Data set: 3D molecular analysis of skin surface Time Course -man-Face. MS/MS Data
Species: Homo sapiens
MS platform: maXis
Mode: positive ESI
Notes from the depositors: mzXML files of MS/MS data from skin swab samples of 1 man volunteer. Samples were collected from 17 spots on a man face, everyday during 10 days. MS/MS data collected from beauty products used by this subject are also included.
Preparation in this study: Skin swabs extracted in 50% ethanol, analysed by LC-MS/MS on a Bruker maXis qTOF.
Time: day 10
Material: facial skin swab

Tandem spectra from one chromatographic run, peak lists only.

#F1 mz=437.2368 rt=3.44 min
<x>167.0670 188.1091 195.1316 208.1187 226.1126 252.1341 269.0706 283.1715 287.1205 297.1589 365.2021 371.1136 381.9385 394.2022 395.9468 415.2144 415.8744 416.1829 420.8817 433.6968 434.8788 435.2200</x>
<rel>25 32 27 29 24 21 32 24 24 22 20 29 30 26 26 100 26 25 27 33 25 33</rel>

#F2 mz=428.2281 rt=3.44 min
<x>135.0546 156.0763 169.9062 199.1781 210.1103 243.1208 250.1565 261.1379 262.1487 264.1214 304.1853 310.6655 376.2267 386.1900 388.9406 391.1260 398.7120 425.0034 425.2288 426.2165 426.7195 428.2306</x>
<rel>8 7 7 7 9 13 7 12 8 9 6 7 7 7 6 10 9 9 6 36 19 100</rel>

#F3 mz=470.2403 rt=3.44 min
<x>120.0829 201.0307 229.0219 232.1226 249.0340 271.1576 274.1482 296.1606 301.1728 347.1772 351.2050 413.1675 420.6653 426.2517 431.2382 441.0391 445.2288 451.2883 459.2484 459.7548 467.2310 470.2420</x>
<rel>5 4 5 4 4 5 5 5 6 6 5 4 4 5 5 6 6 5 8 9 7 100</rel>

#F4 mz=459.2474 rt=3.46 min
<x>133.0912 155.0709 177.0439 208.1044 245.1900 252.1281 257.2001 318.1620 375.1812 390.9214 391.1930 396.2242 415.1964 415.7324 427.8682 432.2266 448.7550 456.5208 456.7079 457.2329 457.3419 459.2451</x>
<rel>22 30 22 20 23 59 26 22 24 22 24 23 24 22 23 26 30 25 22 30 23 100</rel>

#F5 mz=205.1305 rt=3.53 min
<x>125.1471 137.8304 140.1204 178.1229 179.1182 205.1312</x>
<rel>10 8 16 30 10 100</rel>

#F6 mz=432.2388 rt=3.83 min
<x>125.9879 139.1115 156.9453 201.0815 226.9453 233.0423 243.1549 250.1282 276.1389 277.1552 283.1648 291.1987 293.2104 294.2043 294.2361 295.2236 311.2306 343.1873 383.8273 414.2606 417.2108 430.1891</x>
<rel>68 66 71 84 50 70 55 55 64 86 71 66 98 57 100 88 88 57 84 100 80 61</rel>

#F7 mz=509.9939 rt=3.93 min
<x>103.0483 164.0046 228.1074 299.1146 306.8399 335.1896 362.8632 395.2228 465.2762 487.2440 490.2713 490.3683 493.2416 498.7824 500.3082 503.2596 504.2066 506.6138 506.7213 506.9185 507.7703 508.2884</x>
<rel>52 57 63 57 49 63 58 70 66 96 46 37 91 75 31 73 63 100 49 76 94 93</rel>

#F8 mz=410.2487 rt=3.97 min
<x>108.9596 224.0673 230.1318 265.0799 266.0984 283.1483 296.0417 299.0973 299.1868 301.2110 325.2295 338.2574 365.0464 390.1743 408.1947 408.2751 410.2494</x>
<rel>13 17 17 11 20 13 12 6 8 13 17 15 16 15 15 9 100</rel>

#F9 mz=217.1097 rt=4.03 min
<x>107.0896 109.1009 151.9394 179.8811 187.1170 194.9345 198.1849 209.9837 215.0962 217.1058</x>
<rel>60 49 40 19 39 38 100 46 52 95</rel>

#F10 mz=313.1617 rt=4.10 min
<x>116.0712 132.9443 150.0244 160.0272 192.1047 247.0843 267.1642 270.0281 270.1360 273.1787 293.2095 311.1499 311.2271 311.2903</x>
<rel>39 64 55 100 50 55 47 69 23 60 48 44 68 45</rel>

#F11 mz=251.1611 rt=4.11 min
<x>86.8738 201.9857 227.0863 235.2504 241.2129 249.1079 249.1459 249.2068 251.1622</x>
<rel>1 9 7 7 8 9 9 9 100</rel>

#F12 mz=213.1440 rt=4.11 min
<x>96.0318 97.0643 111.0281 165.0665 177.1367 187.1223 193.1903 194.0350 194.9537 213.1454</x>
<rel>21 19 3 21 19 20 15 19 17 100</rel>

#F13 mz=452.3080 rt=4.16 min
<x>130.0594 145.0973 170.1035 211.1272 221.1127 242.1753 255.8900 261.1155 289.1613 293.2143 294.2158 311.2237 313.1684 370.2095 373.2409 380.6678 381.0873 387.1060 388.1130 433.2619 449.9239 450.3069</x>
<rel>58 69 75 69 91 91 71 56 82 100 80 78 58 80 71 73 56 84 62 58 76 65</rel>

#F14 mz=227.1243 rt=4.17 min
<x>127.1097 135.1125 135.9722 153.1265 155.1007 159.1171 175.0291 175.1398 186.9672 191.1707 203.1102 207.9867 209.1537 209.7845 227.1268</x>
<rel>13 19 17 12 12 18 10 16 12 16 14 12 15 9 100</rel>

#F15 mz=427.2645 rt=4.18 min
<x>110.0801 186.9971 213.1040 226.9484 239.1164 243.0681 289.1713 307.1501 313.2001 386.8671 418.9283 419.8290 424.7246 425.1924 425.2432 425.2719 425.3606 427.2589</x>
<rel>35 24 22 27 50 39 20 20 28 4 7 9 14 22 42 40 25 100</rel>

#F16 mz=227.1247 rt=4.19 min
<x>120.0174 143.9702 158.9639 182.0469 185.1482 192.1791 210.1767 225.0633 225.1081 225.1469 227.1251</x>
<rel>8 7 6 9 5 12 5 8 8 5 100</rel>

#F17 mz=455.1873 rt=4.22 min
<x>130.0457 137.0627 139.0481 147.0746 155.0956 225.0781 226.9482 227.1252 236.1486 349.2011 354.2289 357.9395 371.8576 395.1669 401.9414 413.2736 416.2680 424.1584 426.2269 453.2025 453.3120 455.1875</x>
<rel>3 4 4 3 5 4 3 4 3 3 2 3 3 5 4 4 4 4 3 10 3 100</rel>

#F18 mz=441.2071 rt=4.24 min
<x>116.0690 149.1310 181.0814 237.1620 255.8580 267.1055 285.1711 296.9187 300.8930 328.2367 330.3749 369.1683 390.2093 400.9644 402.9876 425.3070 426.3345 438.2722 439.1809 439.2185 439.2555 441.2069</x>
<rel>17 13 15 16 11 21 23 21 19 8 28 16 13 11 16 19 17 17 18 17 15 100</rel>

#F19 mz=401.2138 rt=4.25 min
<x>112.9193 171.0912 209.0845 213.0807 227.1162 230.8961 254.1258 254.3131 255.1167 287.1980 339.1178 373.1330 381.3085 382.2263 384.2836 399.2566 399.3043</x>
<rel>81 56 37 52 60 67 25 50 83 33 81 94 100 85 69 94 92</rel>

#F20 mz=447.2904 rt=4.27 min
<x>134.0388 154.0931 168.8727 169.0822 217.0239 221.1511 237.1661 267.1447 294.3659 295.1929 302.1546 318.1613 341.0669 349.1269 354.2403 373.8139 406.6679 412.0760 433.1955 445.2498 445.3014 447.2911</x>
<rel>11 12 9 18 15 19 13 15 10 17 14 10 9 7 11 10 16 12 13 9 9 100</rel>

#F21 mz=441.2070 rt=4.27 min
<x>135.0292 181.0520 196.0948 223.1594 307.2163 317.1822 357.3375 387.1371 399.0698 402.1053 407.2300 433.2907 439.2455 441.2132</x>
<rel>29 21 21 18 8 27 8 8 13 17 13 18 15 100</rel>

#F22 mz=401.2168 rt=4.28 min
<x>109.0634 152.9812 166.9719 170.8909 212.1376 229.0129 243.1297 273.1901 276.2051 288.1534 345.2404 378.1749 381.2232 381.2776 383.2310 384.1706 384.2213 399.2087 399.2189</x>
<rel>50 17 71 32 49 41 48 40 42 28 47 54 100 48 57 41 33 29 57</rel>

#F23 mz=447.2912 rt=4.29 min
<x>76.0581 101.0577 113.0674 141.1637 189.0439 226.1694 250.1754 268.0888 270.3159 271.7380 294.1747 314.9459 323.3655 366.0393 370.2284 372.8909 381.1066 387.0235 411.2522 433.1954 442.7377 447.2950</x>
<rel>13 23 23 22 22 22 20 22 19 24 23 20 14 15 15 19 19 20 21 27 20 100</rel>

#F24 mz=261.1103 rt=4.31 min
<x>126.0639 145.0038 163.1492 181.0118 191.1762 199.0995 203.9222 205.0977 225.1410 259.0740 259.1165 259.1509 261.1101</x>
<rel>22 19 17 13 12 18 17 13 17 15 21 17 100</rel>

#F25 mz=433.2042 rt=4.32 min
<x>127.0715 153.0551 176.1421 179.0464 226.9581 227.1223 243.1177 247.2094 253.1370 276.0894 294.9467 301.2247 311.2307 317.2283 339.1656 371.2479 373.0755 375.2198 385.1426 430.7508 431.2962 433.2086</x>
<rel>32 33 30 29 41 29 24 24 24 26 34 33 22 24 23 24 24 24 29 22 29 100</rel>

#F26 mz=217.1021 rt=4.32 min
<x>105.0704 158.1294 171.1330 173.0965 197.0156 200.9320 215.0931</x>
<rel>86 67 82 77 67 67 100</rel>

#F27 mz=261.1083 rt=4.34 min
<x>163.1466 213.1098 220.0928 222.0992 250.8748 259.1124 261.1105</x>
<rel>9 15 10 13 4 9 100</rel>

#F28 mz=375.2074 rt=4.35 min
<x>90.8587 110.0655 187.0950 193.1101 242.2216 257.1458 261.9394 264.1635 266.1469 338.2352 339.9688 346.2137 355.0911 355.2674 373.2188 375.2124</x>
<rel>29 32 21 22 6 23 28 33 24 20 30 6 17 18 32 100</rel>

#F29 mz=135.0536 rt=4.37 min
<x>121.0860 122.0890 126.0438 133.1072 135.0529</x>
<rel>33 40 40 44 100</rel>

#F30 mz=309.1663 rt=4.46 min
<x>93.0055 112.0244 133.0269 149.0824 149.1310 223.1416 234.9482 235.1496 243.0153 252.0109 262.2197 263.2165 268.1084 283.1581 291.1885 291.2123 293.1787 307.1451 307.1814 307.2162 307.3000 309.1661</x>
<rel>19 18 19 19 28 16 26 17 17 15 18 20 18 17 15 15 16 18 17 16 14 100</rel>

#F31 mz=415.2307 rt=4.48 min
<x>98.0611 138.8910 144.1133 151.0818 171.1044 179.1396 197.1498 227.1302 234.9910 261.1059 277.2083 295.2032 341.1700 343.8293 344.2096 374.2837 397.2283 399.2449 412.2257 413.1637 413.2695 415.2287</x>
<rel>28 25 27 39 22 28 31 32 23 24 33 22 22 21 31 21 32 22 27 23 21 100</rel>

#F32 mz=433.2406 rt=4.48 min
<x>147.0892 153.0871 168.0461 171.1018 173.0887 175.1108 209.0501 215.0639 224.0345 226.9500 226.9610 227.1320 228.1301 239.1248 245.1418 271.1413 293.1687 397.2185 414.2122 415.2336 416.2336 430.4370</x>
<rel>15 25 15 17 17 19 17 25 20 16 20 20 32 16 100 24 23 21 18 92 25 18</rel>

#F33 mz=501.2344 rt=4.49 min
<x>233.1123 239.1371 242.9192 249.1472 261.1124 287.1072 294.9366 301.1523 307.1187 341.1295 363.1740 389.2817 411.2645 428.7910 437.8934 440.2455 444.7336 472.0406 498.2578 499.1867 499.2846 501.2316</x>
<rel>21 41 28 29 33 29 24 16 46 30 42 18 27 29 22 29 33 16 35 33 18 100</rel>

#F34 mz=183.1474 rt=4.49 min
<x>81.9481 97.9763 109.0988 111.1162 114.0622 138.1273 166.1423 180.9423</x>
<rel>27 28 40 59 5 100 25 16</rel>

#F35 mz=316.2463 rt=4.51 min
<x>75.9298 90.8740 149.0583 161.0789 224.0048 227.0535 235.1010 254.8660 257.1739 257.2514 258.1706 259.1927 261.1060 266.1017 266.2478 273.1081 279.1737 291.1175 297.2004 314.1238 314.2826 316.2485</x>
<rel>7 8 8 8 7 7 7 8 8 6 13 9 7 7 6 8 6 8 6 8 9 100</rel>

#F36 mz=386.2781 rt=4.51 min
<x>121.0752 136.1092 166.0629 182.0928 190.1210 199.1250 216.1463 239.1896 261.1092 273.0983 274.0991 282.2349 307.1399 325.1686 327.0483 340.2811 342.2850 353.1327 363.4398 384.1124 386.2796</x>
<rel>25 6 19 18 30 18 7 6 25 7 20 23 18 13 17 11 23 12 22 17 100</rel>

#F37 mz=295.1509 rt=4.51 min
<x>125.0961 129.0899 135.0779 157.0477 158.9641 179.1744 181.1593 212.9880 226.9456 229.0161 235.0827 235.1590 236.1397 237.2112 239.0111 239.1281 241.9772 255.2283 257.2323 268.1869 281.2293 295.1519</x>
<rel>15 12 17 15 22 16 14 14 20 17 22 20 16 14 9 20 9 17 10 10 11 100</rel>

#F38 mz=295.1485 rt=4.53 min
<x>105.0725 155.1132 174.0327 200.9688 214.9152 247.1752 251.1651 253.0739 255.1234 255.2283 257.2397 275.2535 279.2402 289.9946 293.1471 293.1602 295.1508</x>
<rel>13 17 15 13 11 11 9 14 10 7 15 10 9 10 18 11 100</rel>

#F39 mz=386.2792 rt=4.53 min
<x>116.0391 120.0525 122.0825 167.0698 171.1019 182.1008 213.1623 216.1512 251.0768 256.2245 273.1016 277.2151 283.1752 294.0999 322.2073 330.2089 343.1250 348.8744 367.6713 368.2859 372.2574 386.2812</x>
<rel>27 43 27 37 40 47 31 37 31 45 36 38 31 24 36 25 29 31 30 36 28 100</rel>

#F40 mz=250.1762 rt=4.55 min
<x>105.0011 108.0867 111.0785 133.1028 136.0581 149.0631 167.1083 171.0524 205.1235 220.9856 227.9601 233.1189 233.9093 234.1315 234.9393 238.1227 248.1336</x>
<rel>77 67 98 83 71 58 96 90 69 50 83 88 31 67 27 100 44</rel>

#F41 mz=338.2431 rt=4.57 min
<x>88.8608 110.0676 112.9892 119.0883 156.0788 160.0373 199.1080 263.1166 271.8070 276.2747 277.2051 292.2323 292.8927 301.8849 319.1954 319.2238 321.2254 329.2005 338.2394</x>
<rel>36 57 16 33 24 14 17 20 23 31 22 21 19 21 21 25 21 26 100</rel>

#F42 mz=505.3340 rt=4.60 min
<x>192.8888 250.1753 271.1706 274.8736 312.8794 315.1119 331.2219 343.1356 349.1416 349.2644 352.1493 370.8681 373.2060 380.1978 393.1951 438.1721 441.1017 449.7842 461.0352 487.3049 503.2267 505.3353</x>
<rel>7 9 7 7 10 12 8 12 5 11 5 7 9 9 11 9 6 7 9 10 7 100</rel>

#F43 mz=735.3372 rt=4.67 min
<x>193.1792 268.1801 281.1022 312.8760 391.1890 449.2653 457.2681 457.3057 458.2788 507.1152 510.2305 513.3011 515.0839 549.2574 632.8767 633.8885 640.6411 679.9917 688.3419 691.3372 733.3912 735.3414</x>
<rel>20 28 18 30 20 20 36 28 19 21 17 20 18 21 26 21 32 26 25 18 23 100</rel>

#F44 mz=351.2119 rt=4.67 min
<x>156.9553 197.0826 217.0766 238.1562 240.1075 265.1283 302.2341 305.9617 308.9560 349.1603 349.1864 349.2198 349.3054</x>
<rel>52 85 60 100 83 69 56 100 73 75 60 60 62</rel>

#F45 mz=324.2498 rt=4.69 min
<x>161.0939 207.8432 226.1335 229.8600 242.2371 245.0705 259.1637 263.1939 278.1302 281.1689 284.9427 285.2754 285.7496 299.1832 322.2105 322.2891 324.2493</x>
<rel>11 14 6 7 12 8 9 10 10 10 7 3 3 9 9 10 100</rel>

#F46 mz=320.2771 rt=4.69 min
<x>118.0609 127.1119 204.8584 207.1150 232.7781 233.1487 239.8362 254.2465 261.1476 264.1279 264.9695 265.2385 266.2411 284.2544 285.2720 287.1475 295.2168 302.2670 303.2766 309.6806 320.2764</x>
<rel>19 21 10 25 10 17 17 9 21 17 26 20 19 15 12 10 17 32 36 21 100</rel>

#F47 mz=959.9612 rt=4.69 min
<x>211.1011 250.1723 298.9250 336.2578 362.9273 401.6584 495.5202 548.8937 732.9466 741.0297 756.4691 802.3041 808.8060 810.5786 812.2851 824.2466 886.5147 894.8542 950.3197 955.3698 957.5118 959.9578</x>
<rel>26 25 23 17 22 18 19 29 16 16 19 21 18 23 23 21 25 23 17 26 17 100</rel>

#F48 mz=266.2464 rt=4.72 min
<x>98.0788 98.9836 107.0689 135.1055 141.0124 192.1019 195.1776 209.1163 234.2288 236.2313 237.2357 248.1962 251.2059 264.1603 264.2325 266.2461</x>
<rel>11 18 16 15 10 13 14 16 20 25 11 20 15 13 18 100</rel>

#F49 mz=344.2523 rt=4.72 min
<x>109.0925 113.0675 207.1122 218.9280 226.2114 239.1525 276.9764 286.9048 324.2896 327.2317 328.2297 341.3133 342.2491</x>
<rel>78 71 59 76 100 61 90 47 78 76 86 53 69</rel>

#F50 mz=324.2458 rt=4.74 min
<x>101.0718 164.9439 170.9118 174.8450 175.8201 191.9255 197.9975 207.1839 209.0070 223.1418 240.0707 247.2409 267.2620 289.2121 291.2669 307.1921 314.2014 322.1715 322.2358 324.2506</x>
<rel>23 24 16 3 20 29 7 34 28 24 28 21 26 25 18 28 19 25 16 100</rel>

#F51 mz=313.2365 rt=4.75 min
<x>92.0503 111.0806 111.1163 135.0779 139.0765 142.0876 149.0558 195.1762 223.2072 234.8965 241.1142 249.1881 249.9144 259.2408 270.1231 277.1687 278.2482 279.2380 295.2231 311.1769 311.2255 313.2365</x>
<rel>43 84 42 53 40 29 50 44 39 38 51 49 49 44 48 43 100 33 50 70 46 45</rel>

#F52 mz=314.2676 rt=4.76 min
<x>167.1057 172.1213 198.8919 207.0235 208.0327 249.2195 274.1220 276.2350 278.2484 278.2798 279.1936 279.2418 282.1111 295.2170 295.2512 296.2672 297.2655 312.1831</x>
<rel>75 69 87 42 75 85 79 100 90 90 75 75 63 65 17 77 56 87</rel>

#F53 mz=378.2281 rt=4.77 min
<x>126.9954 151.0868 161.0612 261.1445 296.1958 311.1676 337.2113 353.1625 363.3107 376.2308 378.2234</x>
<rel>44 54 46 38 51 31 42 19 62 15 100</rel>

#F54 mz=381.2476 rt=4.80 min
<x>85.8713 131.0008 169.0693 181.0788 203.1187 229.1937 278.1801 278.9042 281.1757 307.8551 315.2322 325.8686 335.1908 336.2360 337.2733 358.2147 362.1960 378.2451 379.1776 379.2357 381.2422</x>
<rel>3 25 23 31 29 17 19 22 28 20 25 9 19 19 20 18 18 27 26 39 100</rel>

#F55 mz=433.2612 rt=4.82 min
<x>164.9233 177.0466 219.0134 223.1208 227.0563 242.2491 267.1414 271.1641 285.0838 305.1129 312.1548 314.1024 359.2701 365.2287 365.2799 366.1726 367.2932 369.2793 372.2340 405.2803 414.2768 433.2589</x>
<rel>26 40 41 42 44 37 29 49 43 47 48 39 25 62 100 33 39 37 41 33 77 47</rel>

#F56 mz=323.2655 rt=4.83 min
<x>96.0239 123.0607 182.0093 182.9341 206.8315 213.7669 232.0195 258.0690 261.7171 262.2134 263.1228 263.2146 264.2266 264.2573 264.8659 307.0349 307.2651 309.2464 321.1967 321.2787 323.2663</x>
<rel>9 13 3 8 9 11 11 9 9 60 4 18 10 4 7 13 7 8 8 6 100</rel>

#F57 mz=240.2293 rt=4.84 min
<x>133.0177 158.0468 165.9960 177.2055 197.0267 210.0325 223.1564 240.2322</x>
<rel>10 7 9 8 5 10 7 100</rel>

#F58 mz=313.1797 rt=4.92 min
<x>124.0806 128.9540 133.0038 158.9512 176.8744 210.1015 214.2239 222.1643 225.1199 249.1909 251.0858 278.2163 280.2317 280.2641 291.1645 295.2131 311.0864 311.1436 311.1782 311.2128 311.2549 313.1811</x>
<rel>12 10 10 8 9 14 10 9 10 11 8 14 11 12 10 8 7 10 9 16 7 100</rel>

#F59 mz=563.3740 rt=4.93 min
<x>125.0934 133.0888 153.1042 158.9613 219.0986 223.0938 226.9482 250.1721 266.9297 310.2901 323.8235 330.2517 371.1670 372.2260 398.2906 408.1660 416.0486 448.2615 483.8225 553.3250 561.2866 563.3747</x>
<rel>10 10 10 10 10 13 10 11 9 8 8 8 10 9 9 11 14 9 8 8 11 100</rel>

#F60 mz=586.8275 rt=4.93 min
<x>171.1380 175.0737 236.0995 248.1301 264.9175 294.1676 297.1278 309.1622 365.2284 371.2360 450.2738 451.0935 457.7715 515.8697 517.1362 537.2748 538.2994 551.2973 561.0037 576.3621 584.3019 586.8329</x>
<rel>48 57 40 52 51 30 53 31 39 57 40 39 52 48 44 74 48 42 34 43 55 100</rel>

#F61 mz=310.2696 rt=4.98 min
<x>108.0329 133.0660 137.0559 157.1000 160.8920 163.1060 195.0984 201.8443 234.0401 273.1343 277.2216 291.2057 293.1755 308.7009 310.2699</x>
<rel>11 7 6 3 7 3 5 1 4 7 4 5 7 9 100</rel>

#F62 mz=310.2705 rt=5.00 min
<x>108.1239 114.0197 137.0652 209.0934 225.0515 227.9811 244.1772 249.2258 271.1578 288.3260 293.2812 302.2274 308.1487 308.2430 308.2675 310.2721</x>
<rel>14 22 15 19 23 29 18 19 16 18 9 19 15 6 21 100</rel>

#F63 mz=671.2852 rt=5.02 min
<x>171.1349 191.0440 253.2130 269.0739 287.1576 296.9496 316.2896 331.1967 359.1456 379.2283 414.9901 457.6952 487.3578 509.2464 522.8005 538.1197 583.1339 600.0817 616.3676 637.3055 663.3740 671.2852</x>
<rel>13 15 12 12 13 14 10 12 12 10 10 14 13 16 10 10 14 12 13 16 12 100</rel>
